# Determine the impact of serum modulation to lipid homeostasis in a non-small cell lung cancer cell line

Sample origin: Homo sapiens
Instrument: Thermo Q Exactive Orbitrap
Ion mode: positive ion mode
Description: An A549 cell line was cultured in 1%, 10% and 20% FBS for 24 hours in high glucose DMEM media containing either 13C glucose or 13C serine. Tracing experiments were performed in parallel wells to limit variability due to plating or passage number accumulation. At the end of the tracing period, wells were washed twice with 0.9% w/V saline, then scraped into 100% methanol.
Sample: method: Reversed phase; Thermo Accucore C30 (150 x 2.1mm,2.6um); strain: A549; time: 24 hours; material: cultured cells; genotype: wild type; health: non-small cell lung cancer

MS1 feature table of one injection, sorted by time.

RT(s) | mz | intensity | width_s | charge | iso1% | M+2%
1472 | 584.541 | 1.1e5 | 6 | - | - | -
1472 | 971.863 | 1.0e5 | 3 | - | - | -
1472 | 866.778 | 6.0e5 | 9 | 1 | 62 | 100
1472 | 580.528 | 5.8e5 | 9 | 1 | 43 | 28
1472 | 883.894 | 5.6e5 | 7 | 1 | 51 | -
1472 | 911.815 | 3.9e5 | 7 | 1 | 60 | -
1472 | 874.805 | 3.2e5 | 8 | 1 | 84 | -
1472 | 865.776 | 3.2e5 | 8 | - | - | -
1473 | 908.805 | 4.3e5 | 7 | 1 | 64 | 25
1473 | 864.772 | 3.5e5 | 8 | - | - | -
1473 | 730.582 | 2.3e5 | 10 | 1 | 54 | -
1473 | 776.231 | 2.1e5 | 25 | 1 | 63 | -
1473 | 921.848 | 1.4e5 | 9 | - | - | -
1473 | 848.514 | 1.1e5 | 10 | - | - | -
1473 | 931.839 | 9.4e5 | 10 | 1 | 70 | 81
1473 | 858.751 | 6.3e5 | 8 | 1 | 66 | 44
1473 | 716.617 | 3.4e5 | 7 | 1 | 67 | -
1473 | 889.914 | 1.8e5 | 6 | - | - | -
1473 | 988.880 | 1.5e5 | 16 | - | - | -
1473 | 333.299 | 1.1e5 | 5 | - | - | -
1474 | 870.791 | 5.9e5 | 7 | 1 | 52 | 77
1474 | 928.829 | 4.2e5 | 15 | - | - | -
1474 | 855.741 | 4.1e5 | 7 | - | - | -
1474 | 885.901 | 3.7e5 | 7 | 1 | 54 | 86
1474 | 862.766 | 2.4e5 | 7 | - | - | -
1474 | 994.900 | 1.8e5 | 17 | - | - | -
1474 | 588.316 | 1.2e5 | 113 | - | - | -
1474 | 908.235 | 1.2e5 | 21 | - | - | -
1474 | 989.883 | 2.4e5 | 16 | 1 | 78 | 105
1474 | 995.904 | 2.2e5 | 17 | 1 | 73 | 70
1474 | 829.801 | 1.3e5 | 4 | - | - | -
1474 | 562.540 | 1.2e5 | 6 | - | - | -
1474 | 999.916 | 1.1e5 | 5 | - | - | -
1475 | 983.864 | 8.9e5 | 8 | 1 | 59 | 51
1475 | 551.502 | 1.9e5 | 9 | - | - | -
1475 | 501.382 | 1.8e5 | 870 | - | - | -
1475 | 842.770 | 1.5e5 | 6 | 1 | 74 | -
1475 | 554.513 | 1.4e5 | 9 | - | - | -
1476 | 853.866 | 7.1e5 | 7 | 1 | 61 | 90
1476 | 857.880 | 5.1e5 | 6 | 1 | 47 | 74
1476 | 978.847 | 4.2e5 | 8 | - | - | -
1476 | 993.897 | 3.1e5 | 16 | - | - | -
1476 | 861.892 | 2.6e5 | 6 | 1 | 46 | -
1476 | 830.788 | 2.2e5 | 6 | - | - | -
1476 | 730.530 | 1.3e5 | 33 | - | - | -
1476 | 899.846 | 1.3e5 | 8 | - | - | -
1476 | 836.237 | 1.0e5 | 63 | - | - | -
1476 | 827.780 | 1.0e6 | 6 | 1 | 54 | 30
1476 | 981.857 | 8.0e5 | 8 | 1 | 73 | -
1476 | 572.326 | 2.0e5 | 985 | - | - | -
1477 | 885.800 | 2.3e5 | 6 | 1 | 53 | -
1477 | 846.782 | 1.4e5 | 6 | 1 | 78 | -
1477 | 896.837 | 1.1e5 | 8 | - | - | -
1477 | 564.548 | 1.0e5 | 5 | - | - | -
1477 | 852.863 | 5.2e5 | 7 | - | - | -
1477 | 832.796 | 4.3e5 | 6 | - | - | -
1477 | 829.725 | 4.2e5 | 8 | 1 | 50 | 19
1477 | 848.789 | 1.7e5 | 5 | 1 | 63 | -
1477 | 832.736 | 1.4e5 | 5 | - | - | -
1477 | 844.775 | 1.4e5 | 7 | - | - | -
1477 | 840.762 | 1.2e5 | 6 | - | - | -
1477 | 901.853 | 1.1e5 | 8 | - | - | -
1478 | 833.800 | 7.6e5 | 8 | 1 | 80 | -
1478 | 831.793 | 4.0e5 | 8 | - | - | -
1478 | 882.790 | 3.0e5 | 6 | 1 | 64 | -
1478 | 897.840 | 1.9e5 | 6 | - | - | -
1478 | 968.886 | 2.0e5 | 7 | - | - | -
1478 | 891.819 | 1.3e5 | 6 | 1 | 74 | -
1479 | 964.872 | 1.8e5 | 8 | - | - | -
1479 | 971.897 | 1.4e5 | 8 | 1 | 68 | 83
1479 | 970.893 | 1.4e5 | 7 | - | - | -
1480 | 369.351 | 6.7e5 | 7 | 1 | 29 | -
1480 | 962.867 | 1.6e5 | 8 | - | - | -
1480 | 1387.379 | 1.2e5 | 3 | 2 | 230 | -
1481 | 693.557 | 2.3e5 | 8 | 1 | 48 | -
1483 | 541.291 | 1.1e5 | 37 | - | - | -
1483 | 1280.352 | 1.0e5 | 5 | - | - | -
1483 | 959.862 | 3.7e5 | 12 | - | - | -
1484 | 867.813 | 2.6e5 | 8 | - | - | -
1485 | 944.884 | 1.0e5 | 11 | - | - | -
1487 | 920.847 | 2.0e5 | 12 | - | - | -
1488 | 919.844 | 3.4e5 | 9 | - | - | -
1488 | 921.851 | 2.4e5 | 10 | 1 | 49 | -
1489 | 916.833 | 1.5e5 | 11 | 1 | 66 | 54
1490 | 1007.875 | 1.3e5 | 13 | 1 | 65 | -
1490 | 913.829 | 1.4e5 | 8 | - | - | -
1491 | 952.833 | 2.2e5 | 7 | 1 | 79 | -
1492 | 903.861 | 3.2e5 | 9 | - | - | -
1492 | 896.838 | 2.6e5 | 9 | 1 | 76 | 55
1492 | 891.820 | 2.2e5 | 9 | - | - | -
1492 | 910.821 | 2.1e5 | 8 | 1 | 56 | -
1493 | 893.827 | 9.8e5 | 8 | 1 | 55 | 48
1493 | 901.854 | 2.5e5 | 9 | 1 | 78 | -
1493 | 905.867 | 2.4e5 | 10 | - | - | -
1493 | 899.847 | 1.7e5 | 10 | 1 | 91 | -
1493 | 898.782 | 1.5e5 | 10 | 1 | 53 | 62
1493 | 624.569 | 1.0e5 | 6 | - | - | -
1494 | 619.615 | 5.1e5 | 6 | 1 | 45 | -
1494 | 890.817 | 3.8e5 | 8 | - | - | -
1494 | 376.395 | 4.6e5 | 7 | 1 | 23 | -
